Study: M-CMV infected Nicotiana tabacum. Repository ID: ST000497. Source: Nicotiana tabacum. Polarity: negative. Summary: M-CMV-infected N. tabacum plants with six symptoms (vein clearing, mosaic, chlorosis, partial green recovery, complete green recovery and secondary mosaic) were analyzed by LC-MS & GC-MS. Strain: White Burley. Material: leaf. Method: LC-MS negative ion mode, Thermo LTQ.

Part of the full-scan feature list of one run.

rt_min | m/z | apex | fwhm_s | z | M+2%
5.29 | 277.3 | 9.8e4 | 2 | 1 | -
5.29 | 663.2 | 3.8e4 | 2 | 1 | 10
5.30 | 249.3 | 2.6e4 | 2 | 1 | -
5.30 | 339.1 | 1.4e4 | 3 | - | -
5.30 | 243.3 | 6.6e3 | 4 | - | -
5.31 | 265.2 | 1.7e5 | 2 | 1 | 7
5.31 | 321.3 | 5.8e4 | 2 | 1 | -
5.31 | 326.9 | 5.5e4 | 2 | 1 | -
5.31 | 299.4 | 2.5e4 | 2 | - | -
5.31 | 359.1 | 2.2e4 | 2 | 1 | -
5.31 | 355.1 | 1.6e4 | 2 | 1 | -
5.31 | 398.6 | 1.4e4 | 2 | 1 | -
5.31 | 902.0 | 1.1e4 | 2 | 1 | -
5.31 | 306.1 | 7.5e3 | 1 | - | -
5.32 | 635.2 | 3.9e5 | 2 | 1 | 9
5.32 | 291.4 | 1.0e4 | 3 | - | -
5.32 | 551.3 | 9.9e3 | 2 | - | -
5.33 | 238.4 | 1.0e4 | 3 | - | -
5.33 | 106.3 | 7.2e3 | 4 | - | -
5.34 | 427.1 | 7.7e4 | 2 | - | -
5.34 | 835.3 | 2.9e4 | 17 | 1 | 13
5.34 | 856.2 | 9.5e3 | 9 | - | -
5.35 | 213.2 | 4.0e6 | 1 | 1 | 1
5.35 | 820.4 | 3.9e4 | 25 | 1 | 23
5.35 | 832.2 | 2.0e4 | 14 | - | -
5.35 | 355.1 | 1.7e4 | 2 | - | -
5.35 | 885.6 | 8.3e3 | 7 | - | -
5.35 | 872.3 | 8.3e3 | 25 | - | -
5.35 | 299.3 | 1.7e5 | 1 | 1 | -
5.35 | 593.0 | 3.4e4 | 3 | 1 | 17
5.35 | 593.9 | 1.1e4 | 3 | 1 | -
5.35 | 317.4 | 9.2e3 | 6 | - | -
5.36 | 677.2 | 4.3e4 | 2 | 1 | 12
5.37 | 311.3 | 1.4e5 | 2 | 1 | 8
5.37 | 372.9 | 5.8e4 | 2 | 1 | 14
5.37 | 235.2 | 1.1e4 | 2 | - | -
5.37 | 309.4 | 9.2e3 | 2 | - | -
5.37 | 657.6 | 7.5e3 | 4 | 1 | -
5.39 | 269.3 | 1.3e4 | 2 | - | -
5.40 | 321.2 | 1.4e4 | 2 | - | -
